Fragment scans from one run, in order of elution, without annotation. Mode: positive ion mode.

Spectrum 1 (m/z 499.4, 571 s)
499.4|1000
496.8|200
479.6|163
453.8|163
430.9|163
428.9|176
400.9|159
393.8|290
390.9|176
322.9|233
314.9|163
293.9|176
163.1|167
136.1|163

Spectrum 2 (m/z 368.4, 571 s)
368.4|1000
344.9|605
324.2|506
323.3|370
308.0|444
305.7|642
300.2|444
279.9|407
273.4|679
235.9|457
227.1|519
222.9|556
145.2|469
119.5|407

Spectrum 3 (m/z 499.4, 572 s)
499.4|1000
499.0|207
496.7|226
475.3|203
467.3|207
438.8|203
423.0|230
422.2|309
401.8|198
371.2|226
320.9|230
237.2|198
227.0|364
172.1|217

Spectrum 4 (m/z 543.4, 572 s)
543.4|1000
540.8|286
540.5|269
507.5|286
499.9|361
496.8|471
489.1|386
481.2|311
428.8|344
409.0|328
375.7|344
365.3|302
344.1|420
236.9|479

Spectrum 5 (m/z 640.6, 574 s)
640.6|1000
640.4|575
637.4|500
596.8|404
573.8|426
550.7|394
543.3|447
529.4|436
427.8|458
358.8|447
318.8|447
241.9|511
222.5|394
121.0|575

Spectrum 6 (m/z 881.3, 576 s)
800.6|293
748.7|273
725.6|260
719.2|367
653.7|260
602.7|267
506.8|267
473.1|1000
472.1|527
471.6|313
471.1|807
173.1|313
172.1|520
128.1|293

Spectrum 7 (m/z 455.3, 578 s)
455.3|1000
455.3|250
452.3|258
415.3|234
399.8|305
397.9|234
385.2|328
299.8|406
293.9|336
293.5|344
290.9|273
257.3|266
186.9|336
177.0|258

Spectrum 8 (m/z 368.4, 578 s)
368.4|1000
343.8|500
339.9|293
327.0|279
324.9|264
323.9|243
314.3|243
302.9|250
301.2|300
262.0|436
232.9|393
222.9|293
184.9|286
160.5|322

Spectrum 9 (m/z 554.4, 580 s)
554.4|1000
552.6|238
551.9|153
543.9|147
538.5|153
534.8|162
486.2|132
484.7|200
465.8|156
444.8|153
439.9|182
439.2|147
428.8|177
420.8|141

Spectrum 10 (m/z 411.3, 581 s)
411.3|1000
380.5|301
380.2|260
368.9|294
368.8|274
363.8|329
350.9|336
318.9|301
307.9|370
301.1|260
278.1|322
254.2|397
211.0|308
205.4|240

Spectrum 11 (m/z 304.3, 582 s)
304.3|1000
297.4|124
285.7|124
283.7|193
282.0|173
281.9|262
270.9|252
260.9|267
242.9|178
234.0|218
227.9|188
212.2|257
175.1|134
163.2|129

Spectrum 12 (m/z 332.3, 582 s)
332.3|1000
330.2|381
313.2|546
306.9|381
304.9|361
290.0|433
286.9|237
259.9|505
242.9|351
240.3|464
225.1|443
200.9|485
177.1|464
170.8|381

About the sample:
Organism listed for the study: Montastraea annularis
MS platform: maXis
Sample: method: maXis
Title: M annularis microbial community isolates
Repository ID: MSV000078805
